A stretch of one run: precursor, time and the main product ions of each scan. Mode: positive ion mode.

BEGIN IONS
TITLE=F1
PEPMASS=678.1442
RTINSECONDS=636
117.095 99
157.126 43
175.137 73
186.128 46
313.200 47
366.230 43
380.247 45
389.253 78
395.256 57
409.268 71
419.264 82
424.274 95
447.294 100
453.295 84
467.309 47
477.304 66
482.317 59
482.817 47
496.336 51
505.335 74
511.335 55
535.346 54
540.359 44
563.380 63
569.384 39
593.387 54
621.416 74
651.427 73
END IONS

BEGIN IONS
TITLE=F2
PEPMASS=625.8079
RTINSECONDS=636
117.096 66
157.128 24
175.136 31
233.176 21
313.202 37
331.212 29
351.229 41
371.241 21
380.249 36
389.253 93
390.258 21
409.269 48
409.770 21
438.291 60
438.797 32
447.295 95
448.300 27
467.312 51
467.813 28
496.333 39
496.833 19
505.337 94
506.341 21
525.355 25
563.378 79
564.382 26
621.420 100
622.424 28
END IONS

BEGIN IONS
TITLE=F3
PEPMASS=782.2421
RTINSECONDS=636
99.086 37
115.079 26
117.096 100
157.125 38
175.136 90
186.129 48
215.151 27
233.177 59
380.250 51
389.252 60
409.268 57
409.770 31
438.290 87
438.792 30
447.294 76
448.299 29
467.312 86
467.814 41
496.335 71
496.834 37
505.337 68
525.353 75
554.378 54
563.378 70
583.393 36
621.419 61
679.463 73
737.504 77
END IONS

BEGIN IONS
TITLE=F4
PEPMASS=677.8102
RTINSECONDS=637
87.050 40
99.086 60
117.096 100
175.137 80
233.179 49
361.223 50
366.235 39
380.250 62
389.254 95
395.254 54
409.268 51
419.264 72
424.274 74
438.292 52
447.296 81
453.297 65
453.795 40
467.314 40
477.305 69
482.314 70
505.338 95
511.337 48
535.346 58
540.360 40
563.376 91
593.390 65
621.420 58
651.428 68
END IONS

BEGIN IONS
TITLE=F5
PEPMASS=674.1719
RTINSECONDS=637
87.049 38
108.090 37
115.080 36
117.096 100
157.128 45
175.138 66
186.128 49
233.178 41
361.222 34
366.233 47
389.255 70
395.253 39
409.268 46
419.263 58
424.276 56
424.778 36
438.292 36
447.297 82
453.298 48
477.307 50
482.317 52
505.337 69
535.346 45
563.378 59
593.389 47
621.422 61
651.427 65
665.447 34
END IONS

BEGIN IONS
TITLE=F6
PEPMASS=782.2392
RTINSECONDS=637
117.096 100
157.126 41
175.137 80
186.127 44
215.148 31
233.179 51
380.247 43
389.253 54
409.271 55
409.771 40
438.291 68
438.792 41
447.296 83
467.312 85
467.813 38
496.333 82
496.838 40
505.338 72
525.354 48
525.856 33
554.374 54
563.377 58
583.394 41
612.417 34
621.422 52
679.463 60
737.507 75
738.505 36
END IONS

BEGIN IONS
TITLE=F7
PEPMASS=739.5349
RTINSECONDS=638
99.085 29
115.080 35
117.096 100
157.127 60
175.138 55
186.128 29
233.176 24
375.237 28
432.275 24
435.258 23
438.291 28
447.296 37
467.315 30
490.319 40
491.320 23
505.340 32
519.337 28
563.380 23
621.421 28
667.424 25
679.463 31
680.465 23
725.467 26
735.827 25
736.165 25
736.251 38
736.495 85
737.506 35
END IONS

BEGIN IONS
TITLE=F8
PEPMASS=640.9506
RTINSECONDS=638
87.048 45
108.092 44
117.094 68
133.092 49
157.128 53
175.137 100
233.176 57
359.227 40
373.247 40
389.258 54
409.272 80
431.283 45
438.291 53
447.295 59
460.306 52
467.314 62
475.312 42
489.325 45
496.328 49
504.330 61
505.331 63
525.352 54
526.341 45
533.353 44
554.374 48
563.379 55
621.418 60
637.421 51
END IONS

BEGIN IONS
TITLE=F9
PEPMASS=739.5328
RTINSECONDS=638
81.037 27
87.051 33
99.086 38
115.080 46
117.096 100
151.089 45
157.127 50
175.138 91
233.179 41
389.251 39
432.273 33
433.280 25
435.258 35
447.296 58
490.314 35
496.328 26
505.335 47
563.375 46
577.378 34
621.418 37
667.426 36
679.463 44
725.465 52
735.991 37
736.157 39
736.244 59
736.498 68
737.502 54
END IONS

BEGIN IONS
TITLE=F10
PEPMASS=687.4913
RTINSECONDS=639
87.049 33
99.086 41
115.082 43
117.096 93
175.136 96
177.118 39
233.178 51
313.204 39
388.247 34
389.250 46
405.245 34
409.271 39
438.292 37
446.287 54
447.295 73
463.292 35
467.309 56
496.329 44
504.325 34
505.332 58
512.327 36
563.384 49
621.422 36
662.787 100
663.118 80
663.458 78
663.790 37
679.462 49
END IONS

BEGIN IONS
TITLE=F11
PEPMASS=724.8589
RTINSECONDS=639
87.049 30
99.085 30
115.081 25
117.096 100
157.127 46
175.136 73
186.128 25
233.178 43
313.201 26
417.261 23
419.260 36
447.299 39
449.275 32
453.296 33
467.312 32
475.304 26
497.323 28
505.340 45
563.376 29
593.393 25
621.415 32
709.477 25
721.484 80
721.740 45
721.821 41
721.990 48
722.151 24
722.485 24
END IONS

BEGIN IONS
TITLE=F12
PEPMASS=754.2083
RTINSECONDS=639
87.051 40
99.085 43
115.080 42
117.096 100
133.091 42
157.108 45
157.130 40
173.103 32
175.140 80
186.128 36
233.178 56
425.262 35
438.290 54
447.296 44
454.291 34
454.782 35
483.309 35
505.334 64
537.329 32
563.381 39
595.372 37
621.418 35
653.408 36
679.460 38
711.453 37
737.504 57
738.507 34
750.830 38
END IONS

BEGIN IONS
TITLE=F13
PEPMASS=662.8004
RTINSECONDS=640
99.085 37
117.096 92
157.128 34
175.136 61
186.129 31
233.178 32
373.241 36
375.235 55
380.250 33
389.252 55
402.261 53
409.267 35
431.282 65
433.281 72
438.291 62
447.294 100
460.304 60
467.309 42
489.322 64
491.320 51
496.332 34
505.334 80
518.342 32
547.362 36
549.361 46
563.380 58
607.404 44
621.420 68
END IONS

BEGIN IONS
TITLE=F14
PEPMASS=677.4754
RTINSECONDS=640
87.050 52
99.086 41
117.095 100
157.126 67
175.137 54
233.178 53
361.220 45
373.241 40
389.253 78
395.255 55
409.271 53
419.263 64
424.271 46
431.284 43
433.275 40
447.293 62
453.298 53
453.795 52
467.311 42
482.317 59
496.327 41
505.335 69
535.344 50
563.376 68
593.389 40
607.402 40
621.419 58
651.429 65
END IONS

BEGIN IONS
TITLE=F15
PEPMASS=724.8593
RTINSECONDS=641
87.049 37
99.085 29
117.096 100
133.091 23
157.127 44
175.137 76
177.116 26
233.179 43
389.255 22
391.235 24
409.269 22
439.281 28
447.298 65
468.303 26
497.324 32
505.333 35
507.316 31
526.343 24
562.370 21
563.380 34
621.420 35
623.402 24
679.463 39
681.440 30
721.485 51
721.735 28
721.820 30
721.991 21
END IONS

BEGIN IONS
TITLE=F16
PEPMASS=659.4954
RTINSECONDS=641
99.086 34
115.080 38
117.096 100
157.126 37
175.137 47
233.177 50
313.202 34
373.243 56
375.238 68
380.249 35
389.254 73
402.262 43
409.267 63
431.279 59
433.279 76
438.293 43
447.295 73
460.304 47
460.798 33
467.311 39
467.812 32
489.322 53
491.319 78
505.334 87
549.360 54
563.379 69
607.403 68
621.420 72
END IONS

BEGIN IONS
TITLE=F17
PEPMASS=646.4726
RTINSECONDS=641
115.081 21
117.096 72
157.107 25
157.127 28
175.136 40
186.127 44
233.178 29
313.203 26
331.212 31
351.227 26
380.251 44
389.253 53
409.266 36
409.776 26
438.289 58
438.791 27
447.292 100
467.313 64
467.811 24
496.331 33
496.830 29
505.338 88
525.351 32
563.376 63
564.380 25
621.425 74
622.427 28
643.439 32
END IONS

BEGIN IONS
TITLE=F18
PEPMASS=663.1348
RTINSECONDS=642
99.085 40
117.096 100
157.126 40
175.137 66
313.199 46
373.242 43
375.240 49
389.252 73
402.262 83
409.269 65
431.281 83
431.785 35
433.276 78
438.291 49
447.293 94
460.302 49
467.312 63
489.324 54
491.317 63
496.331 43
505.336 88
506.340 35
518.346 43
547.363 37
549.359 42
563.377 65
607.404 55
621.417 84
END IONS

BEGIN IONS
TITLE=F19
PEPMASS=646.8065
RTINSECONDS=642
115.080 26
117.096 50
157.125 26
175.136 50
186.128 27
215.149 19
233.180 29
313.200 26
331.215 26
351.227 22
371.243 22
380.245 29
389.253 71
409.272 46
409.771 27
438.289 45
438.793 22
447.292 100
448.297 21
467.314 46
496.336 40
505.337 79
506.342 25
525.351 35
563.375 78
564.382 26
621.421 81
622.419 22
END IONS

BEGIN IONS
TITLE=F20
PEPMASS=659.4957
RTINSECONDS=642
99.086 48
117.095 93
175.136 88
179.120 39
233.179 34
331.211 40
375.237 51
389.252 86
402.262 46
409.268 54
431.279 68
431.784 37
433.278 91
438.290 60
447.294 89
460.303 46
460.806 35
467.309 44
489.322 64
491.317 57
496.330 37
505.336 100
547.369 41
549.361 68
563.378 81
607.404 66
621.418 77
656.682 41
END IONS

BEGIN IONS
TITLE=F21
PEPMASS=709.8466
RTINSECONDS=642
87.049 33
99.087 45
115.080 44
117.095 100
133.091 35
157.126 35
175.137 58
186.129 42
233.179 36
388.247 33
389.252 45
409.268 42
417.264 36
438.286 44
446.284 36
447.291 61
463.292 37
467.311 39
475.309 44
505.335 45
521.325 31
554.370 30
563.376 61
579.371 41
637.415 36
679.460 48
695.456 40
707.476 38
END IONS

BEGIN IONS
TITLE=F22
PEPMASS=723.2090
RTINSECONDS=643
99.085 33
115.080 37
117.096 100
133.091 33
157.127 45
175.136 73
233.179 36
333.193 35
381.242 37
389.251 33
391.233 33
409.264 39
439.279 51
447.292 54
460.305 32
467.314 40
468.301 33
496.328 36
497.321 38
505.334 41
526.342 39
563.377 48
621.416 40
679.459 49
681.439 34
720.818 43
721.145 53
721.484 81
END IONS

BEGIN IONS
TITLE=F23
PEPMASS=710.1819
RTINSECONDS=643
87.049 40
99.085 45
115.080 46
117.096 100
133.090 38
157.125 57
175.137 69
233.179 55
371.240 40
380.249 40
388.245 39
389.253 60
409.269 48
438.289 41
446.290 53
447.293 70
463.289 68
467.311 47
475.306 40
504.326 50
505.337 81
521.330 38
563.379 64
579.372 43
621.417 43
637.414 43
679.459 61
695.459 53
END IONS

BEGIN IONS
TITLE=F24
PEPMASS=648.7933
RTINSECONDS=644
117.095 58
157.108 23
175.137 38
186.126 26
233.179 27
313.202 34
331.212 34
351.226 36
371.241 28
380.247 50
380.749 27
389.252 72
409.270 66
409.771 34
438.289 71
438.792 35
447.293 100
448.295 29
467.310 66
467.814 35
496.331 57
505.336 78
525.351 28
525.854 27
554.372 30
563.377 83
621.422 84
622.426 24
END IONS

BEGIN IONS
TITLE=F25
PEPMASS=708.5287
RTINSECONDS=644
87.049 31
99.086 36
115.081 32
117.095 100
157.126 31
175.136 81
233.177 47
313.203 31
388.244 32
389.249 57
405.245 48
409.270 32
409.771 31
417.268 69
446.286 45
447.293 60
463.289 32
467.311 43
475.308 43
496.332 40
504.328 42
505.335 56
562.373 39
563.373 57
621.418 55
637.415 31
679.462 49
695.457 42
END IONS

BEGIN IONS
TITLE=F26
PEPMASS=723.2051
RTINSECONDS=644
99.085 36
117.095 81
157.125 45
175.136 100
177.117 45
233.177 42
371.246 38
389.252 60
409.268 55
410.262 51
438.289 62
439.281 55
447.291 62
449.272 37
467.309 47
468.302 65
496.329 41
505.333 64
525.346 39
526.344 45
563.376 60
565.361 42
621.421 67
623.398 51
679.462 80
681.439 44
721.148 43
721.485 80
END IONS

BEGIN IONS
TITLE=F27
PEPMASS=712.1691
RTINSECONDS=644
99.085 38
117.095 77
133.090 36
157.127 50
175.138 69
380.250 50
388.249 53
389.251 55
409.270 57
417.266 63
438.288 60
446.288 69
447.292 97
453.300 36
463.287 36
467.314 69
475.308 49
475.811 41
504.330 55
505.335 75
563.372 57
621.419 61
637.421 46
679.461 75
695.454 44
709.483 38
710.235 43
710.481 100
END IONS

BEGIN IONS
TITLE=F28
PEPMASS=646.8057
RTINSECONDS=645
117.095 60
157.108 25
157.127 26
175.138 53
186.129 26
233.179 27
313.202 32
331.211 30
351.230 30
380.249 42
380.750 22
389.254 88
409.270 68
409.772 27
438.291 53
438.792 27
447.295 100
448.298 24
467.312 53
467.814 23
496.334 39
496.833 24
505.336 95
506.341 29
525.354 29
563.379 92
621.422 86
622.422 32
END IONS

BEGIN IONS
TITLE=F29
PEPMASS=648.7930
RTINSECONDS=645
117.096 56
157.108 29
175.137 33
186.126 25
313.202 29
331.211 30
342.222 25
351.226 28
371.244 32
380.249 65
389.252 70
409.270 83
409.771 37
429.284 25
438.290 80
438.792 33
447.293 97
467.310 65
467.815 33
496.332 54
496.834 34
505.337 84
506.343 31
525.351 37
563.378 75
564.383 29
621.420 100
622.425 32
END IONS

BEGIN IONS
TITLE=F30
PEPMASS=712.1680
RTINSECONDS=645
117.096 86
157.109 41
175.136 62
233.180 40
380.248 54
388.245 60
389.253 74
402.262 45
405.250 45
409.271 54
417.267 57
438.294 60
446.288 76
447.295 100
463.285 50
467.311 68
475.309 74
496.333 47
504.332 63
505.336 65
521.332 38
533.352 45
563.375 52
621.421 61
637.413 49
679.463 79
695.459 62
710.486 54
END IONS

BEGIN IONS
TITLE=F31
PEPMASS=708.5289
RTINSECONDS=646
99.085 32
115.080 33
117.096 100
157.127 44
175.137 78
233.177 38
380.252 35
388.244 33
389.254 40
405.248 33
417.267 39
438.292 29
446.289 46
447.296 75
463.289 36
467.312 46
475.309 31
504.330 39
505.337 61
521.330 34
533.346 37
563.376 52
579.371 36
621.418 63
637.417 31
679.459 45
695.458 41
706.474 38
END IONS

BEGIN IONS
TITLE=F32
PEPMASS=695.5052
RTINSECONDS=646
108.092 44
115.081 45
117.096 100
157.126 43
175.138 53
186.127 42
233.176 48
361.223 41
380.249 35
389.251 55
409.271 49
419.265 53
438.289 54
447.294 80
453.295 48
467.310 51
467.812 45
477.303 40
496.332 52
505.335 55
525.350 37
535.348 36
563.378 57
593.386 49
621.418 77
651.427 58
679.465 60
692.468 41
END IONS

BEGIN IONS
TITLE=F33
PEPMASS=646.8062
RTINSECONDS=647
117.096 63
157.109 26
157.126 22
175.137 43
186.128 30
233.179 24
313.203 32
331.211 24
351.228 27
371.243 30
380.249 43
389.254 76
409.270 60
409.771 27
438.290 65
438.790 28
447.296 100
448.295 27
467.311 54
467.815 22
496.332 39
505.336 79
506.342 26
525.355 21
563.378 76
564.384 26
621.417 75
622.424 29
END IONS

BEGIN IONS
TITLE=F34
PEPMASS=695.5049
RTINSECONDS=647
99.086 55
117.096 100
157.124 43
175.137 73
233.180 43
361.222 46
366.236 36
389.252 51
395.255 43
409.274 50
419.265 54
424.273 50
438.287 53
447.294 80
453.290 41
467.313 48
477.303 47
482.313 43
496.334 39
505.337 70
511.333 39
535.347 50
540.361 37
563.380 67
593.392 43
621.420 62
651.424 56
679.460 62
END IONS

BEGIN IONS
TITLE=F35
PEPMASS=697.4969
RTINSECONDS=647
87.049 49
117.096 100
175.136 78
361.224 51
380.249 49
389.250 61
395.253 83
409.268 97
419.263 55
424.274 67
424.776 55
438.291 79
447.292 74
453.295 92
467.314 59
477.304 58
482.320 70
482.820 48
496.331 79
505.335 90
511.339 51
535.343 52
540.355 59
563.380 50
593.385 60
621.420 77
651.431 62
679.460 78
END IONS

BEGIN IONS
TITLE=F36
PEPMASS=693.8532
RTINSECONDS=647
87.050 50
115.080 31
117.097 55
157.128 57
175.137 100
233.178 33
361.220 33
380.250 32
389.253 60
395.254 49
409.267 43
419.264 49
424.276 66
438.289 41
447.293 51
453.298 58
467.310 40
477.305 49
482.316 56
505.336 59
511.339 34
535.352 32
540.357 33
563.376 55
593.389 47
621.422 64
651.432 39
679.457 69
END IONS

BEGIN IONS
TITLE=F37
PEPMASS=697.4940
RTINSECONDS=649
87.049 54
99.086 52
117.095 85
157.127 58
175.136 62
313.203 61
380.247 66
389.254 94
395.254 78
409.268 89
419.263 86
424.276 80
438.289 64
447.297 100
453.295 76
467.311 70
477.307 66
482.315 87
496.334 63
505.334 88
511.338 66
525.350 51
540.360 55
563.378 76
593.387 58
621.417 85
651.430 60
679.461 83
END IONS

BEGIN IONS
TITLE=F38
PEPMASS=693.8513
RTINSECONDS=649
99.086 65
117.097 100
157.126 46
175.137 94
186.127 43
215.149 39
233.178 62
361.222 47
380.247 59
389.255 87
395.255 59
409.270 66
419.263 81
424.278 86
438.292 75
447.297 78
453.295 77
467.311 76
477.305 53
482.316 84
491.322 45
505.333 92
535.350 64
563.376 74
593.391 60
621.419 82
651.429 77
679.460 100
END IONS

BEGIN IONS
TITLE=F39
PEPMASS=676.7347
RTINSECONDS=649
108.092 38
115.080 41
117.096 100
157.125 39
175.138 80
351.228 35
380.247 47
389.254 60
402.259 45
409.269 59
431.281 53
433.278 35
438.290 72
447.295 80
460.303 65
461.293 35
467.310 49
489.328 65
496.332 77
496.838 43
505.335 46
518.350 42
554.385 42
563.377 42
583.397 36
607.403 40
621.414 74
665.448 41
END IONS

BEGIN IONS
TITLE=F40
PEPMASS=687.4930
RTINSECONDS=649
87.050 38
99.084 44
115.079 35
117.095 100
133.091 36
157.106 28
157.126 33
175.137 90
186.127 28
233.179 45
380.250 35
396.243 32
409.267 67
419.263 34
424.273 36
433.282 40
438.290 45
447.295 52
460.302 34
467.315 51
496.333 51
505.334 29
525.353 41
526.360 34
563.376 38
621.421 47
667.453 28
679.463 40
END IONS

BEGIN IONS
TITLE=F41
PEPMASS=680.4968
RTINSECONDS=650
115.080 9
117.095 15
157.126 9
175.136 11
373.238 8
389.253 10
402.259 6
409.268 8
431.281 9
433.277 7
447.292 13
460.307 10
467.311 7
489.320 7
491.326 9
496.331 9
505.336 13
563.378 12
621.421 12
665.448 10
677.458 64
677.711 100
677.960 75
678.129 8
678.209 44
678.457 25
678.702 11
678.958 9
END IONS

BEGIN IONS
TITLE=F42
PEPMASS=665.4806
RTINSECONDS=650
87.049 10
115.080 8
117.095 17
175.139 13
226.955 9
233.177 7
375.240 7
380.250 8
381.243 8
409.272 10
409.770 8
438.290 12
438.794 9
447.297 14
467.312 9
467.816 8
496.337 11
525.354 11
621.418 8
648.110 14
662.454 13
662.705 18
662.784 60
662.947 11
663.119 100
663.211 12
663.455 68
663.788 27
END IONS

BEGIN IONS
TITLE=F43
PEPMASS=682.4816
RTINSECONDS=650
87.048 55
115.080 55
117.096 81
175.136 74
186.129 41
233.178 50
371.244 44
375.239 45
389.254 71
402.264 63
409.271 62
433.281 80
438.288 50
447.294 78
460.302 67
467.313 62
489.323 50
491.324 48
496.331 47
505.337 85
518.348 48
547.365 48
549.362 59
563.380 62
621.421 52
622.425 58
665.454 43
679.462 100
END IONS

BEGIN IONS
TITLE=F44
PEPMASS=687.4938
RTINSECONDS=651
108.091 33
115.081 31
117.095 100
157.108 32
175.138 56
233.177 26
313.202 27
371.239 26
380.248 35
389.255 40
409.270 37
424.269 36
431.285 28
438.292 54
447.294 24
467.310 55
467.808 25
483.804 26
496.328 40
505.337 26
512.334 27
525.357 51
541.354 25
563.378 43
621.412 39
653.418 31
666.953 23
679.459 30
END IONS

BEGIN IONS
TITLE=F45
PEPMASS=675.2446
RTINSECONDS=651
87.049 54
99.085 56
115.081 61
117.096 100
133.089 61
157.109 42
157.127 67
175.137 82
233.179 60
380.249 75
389.257 66
409.272 59
409.774 53
431.280 44
432.269 46
433.279 55
438.291 63
447.291 80
460.302 52
467.310 47
489.324 68
491.321 46
496.329 60
505.332 52
525.352 52
563.377 46
606.397 42
621.423 43
END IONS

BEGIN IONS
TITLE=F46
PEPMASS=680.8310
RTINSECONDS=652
115.079 8
117.095 25
175.137 18
373.238 7
375.236 9
389.251 13
409.269 10
431.279 14
433.278 11
438.295 13
447.295 16
460.306 14
489.321 11
491.322 13
505.335 12
547.362 8
549.358 9
563.377 15
607.405 11
621.416 14
665.444 15
666.448 8
677.453 42
677.710 100
677.958 59
678.209 39
678.459 22
678.703 15
END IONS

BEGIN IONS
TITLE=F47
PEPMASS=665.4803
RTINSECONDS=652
99.086 18
117.094 32
175.137 31
186.127 22
226.954 18
233.179 18
313.200 25
380.246 28
380.750 20
389.248 28
409.267 37
409.770 18
438.287 29
447.294 42
467.310 26
468.306 17
496.331 22
505.339 37
563.375 26
621.414 28
662.450 29
662.707 28
662.784 79
662.956 20
663.122 100
663.202 29
663.450 85
663.787 29
END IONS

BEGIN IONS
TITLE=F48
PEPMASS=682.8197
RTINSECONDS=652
115.079 44
117.095 99
175.137 88
186.127 41
313.201 45
375.240 51
380.245 74
389.253 65
402.261 60
409.268 72
431.279 69
433.278 60
438.292 58
447.294 100
460.301 76
467.310 83
489.325 55
491.319 71
496.332 76
505.336 65
518.343 45
549.362 53
563.378 58
607.403 49
621.417 57
665.450 49
679.461 91
680.464 44
END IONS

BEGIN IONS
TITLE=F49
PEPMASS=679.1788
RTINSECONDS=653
99.085 17
115.080 14
117.096 35
175.138 23
233.176 15
375.237 19
380.249 24
389.251 22
402.264 24
409.269 23
431.281 32
433.278 31
438.291 32
447.295 31
460.802 16
467.312 28
467.812 13
489.322 26
491.323 22
505.338 24
525.349 25
548.362 14
549.359 22
563.378 19
607.402 27
621.418 26
665.444 31
677.455 100
END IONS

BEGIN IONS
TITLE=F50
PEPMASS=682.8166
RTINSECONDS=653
117.096 89
157.124 43
175.138 50
186.128 50
371.242 38
373.239 42
375.238 45
380.248 60
389.254 65
402.262 65
409.270 63
431.282 100
433.279 67
438.290 62
447.294 81
460.305 70
467.310 78
489.325 77
491.320 70
496.338 38
505.336 63
525.352 45
563.374 57
607.404 42
621.417 88
665.444 67
679.456 73
680.461 42
END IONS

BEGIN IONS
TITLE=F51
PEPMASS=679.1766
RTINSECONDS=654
99.086 19
117.096 46
157.127 26
175.137 30
233.177 24
371.244 19
373.239 22
375.236 25
389.251 28
402.264 24
409.269 33
431.279 36
433.280 34
438.290 29
447.295 44
460.305 33
467.310 30
489.325 23
491.319 23
496.331 23
505.338 34
518.346 20
549.361 20
563.378 30
607.408 25
621.422 31
665.447 29
677.459 100
END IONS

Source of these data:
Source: Mus musculus
Acquired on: impact
Treatment: Trypanosoma cruzi infection (CL+Luc)
Latitude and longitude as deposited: 32.84 N, 117.26 W
Time: day 3 post-infection
Extract: 50% methanol
Health: Chagas disease (infected)
Material: feces
Method: LC-MS C18 positive ESI, maXis Impact
Infection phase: post
